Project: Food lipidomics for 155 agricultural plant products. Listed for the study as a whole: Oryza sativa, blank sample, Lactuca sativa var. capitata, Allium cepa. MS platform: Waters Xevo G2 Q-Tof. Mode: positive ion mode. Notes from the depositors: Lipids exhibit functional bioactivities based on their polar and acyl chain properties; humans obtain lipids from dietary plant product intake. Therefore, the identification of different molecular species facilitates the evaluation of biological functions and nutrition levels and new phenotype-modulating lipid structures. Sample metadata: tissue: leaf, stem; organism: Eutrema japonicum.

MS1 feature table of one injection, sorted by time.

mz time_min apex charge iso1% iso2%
712.514 11.45 3.3e2 - - -
1195.127 11.46 9.4e2 - - -
128.107 11.46 6.8e2 - - -
129.105 11.46 5.4e2 - - -
690.512 11.46 2.9e2 - - -
183.153 11.46 4.5e2 - - -
712.486 11.46 4.2e2 - - -
167.030 11.46 3.3e2 - - -
1197.124 11.46 3.2e2 - - -
714.509 11.47 6.4e2 - - -
450.363 11.47 2.9e2 - - -
137.106 11.47 3.2e2 - - -
716.522 11.48 3.2e2 - - -
711.464 11.48 3.7e2 - - -
715.443 11.48 3.5e2 - - -
689.488 11.48 3.5e2 - - -
171.148 11.49 6.6e2 - - -
427.383 11.49 4.3e2 - - -
1195.106 11.49 7.8e2 - - -
693.440 11.49 4.5e2 - - -
1285.978 11.49 3.7e2 - - -
1286.011 11.49 2.8e2 - - -
710.475 11.50 7.2e2 - - -
1195.125 11.50 5.9e2 - - -
209.150 11.50 3.5e2 - - -
688.480 11.51 4.9e2 - - -
114.092 11.51 3.6e2 - - -
125.106 11.51 2.9e2 - - -
219.177 11.51 2.8e2 - - -
183.146 11.51 5.4e2 - - -
717.439 11.51 3.1e2 - - -
279.159 11.52 3.3e2 - - -
142.122 11.52 3.2e2 - - -
199.170 11.52 4.2e2 - - -
171.151 11.53 3.9e2 - - -
693.459 11.53 3.3e2 - - -
213.182 11.54 3.8e2 - - -
301.212 11.54 3.7e2 - - -
125.108 11.54 4.0e2 - - -
338.333 11.54 3.4e2 - - -
